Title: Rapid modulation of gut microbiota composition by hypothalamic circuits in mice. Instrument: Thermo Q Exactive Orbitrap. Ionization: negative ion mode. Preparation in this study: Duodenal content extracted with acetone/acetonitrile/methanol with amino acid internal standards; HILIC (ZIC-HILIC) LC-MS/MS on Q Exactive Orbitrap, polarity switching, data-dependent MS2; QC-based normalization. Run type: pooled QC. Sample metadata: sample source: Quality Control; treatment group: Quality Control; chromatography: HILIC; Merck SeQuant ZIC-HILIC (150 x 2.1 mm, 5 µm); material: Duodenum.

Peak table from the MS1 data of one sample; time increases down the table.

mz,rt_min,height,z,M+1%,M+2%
90.986,31.98,2.4e4,-,-,-
180.034,31.98,2.1e4,-,-,-
128.930,32.03,2.4e4,-,-,-
215.033,32.03,2.2e4,-,-,-
178.012,32.03,1.8e4,-,-,-
91.015,32.09,7.0e4,-,-,-
172.099,32.09,2.6e4,-,-,-
213.912,32.09,2.1e4,-,-,-
337.206,32.09,2.0e4,-,-,-
63.008,32.09,1.3e4,-,-,-
112.983,32.14,6.3e4,-,-,-
229.013,32.14,5.2e4,-,-,-
137.000,32.14,5.1e4,-,-,-
183.019,32.14,3.5e4,-,-,-
166.834,32.14,2.1e4,-,-,-
119.987,32.14,2.1e4,-,-,-
120.929,32.14,2.0e4,-,-,-
140.048,32.14,1.6e4,-,-,-
182.983,32.20,4.1e5,-,-,-
127.053,32.20,3.2e4,-,-,-
94.017,32.25,2.3e4,-,-,-
182.922,32.31,8.0e4,-,-,-
127.041,32.31,1.7e4,-,-,-
140.011,32.36,5.8e4,-,-,-
228.899,32.36,3.5e4,-,-,-
101.026,32.36,2.6e4,-,-,-
169.015,32.36,2.3e4,-,-,-
117.057,32.36,2.0e4,-,-,-
122.037,32.41,2.6e4,-,-,-
137.000,32.47,5.0e4,-,-,-
147.971,32.47,3.5e4,-,-,-
183.011,32.47,2.9e4,-,-,-
160.063,32.47,2.1e4,-,-,-
113.019,32.47,1.6e4,-,-,-
229.013,32.52,4.5e4,-,-,-
115.041,32.52,2.7e4,-,-,-
189.863,32.52,2.3e4,-,-,-
211.036,32.52,2.3e4,-,-,-
91.028,32.57,1.2e5,-,-,-
112.992,32.57,6.0e4,-,-,-
177.042,32.57,3.1e4,-,-,-
82.972,32.63,5.6e5,-,-,-
204.974,32.63,2.3e4,-,-,-
174.979,32.63,1.7e4,-,-,-
164.840,32.68,2.3e4,-,-,-
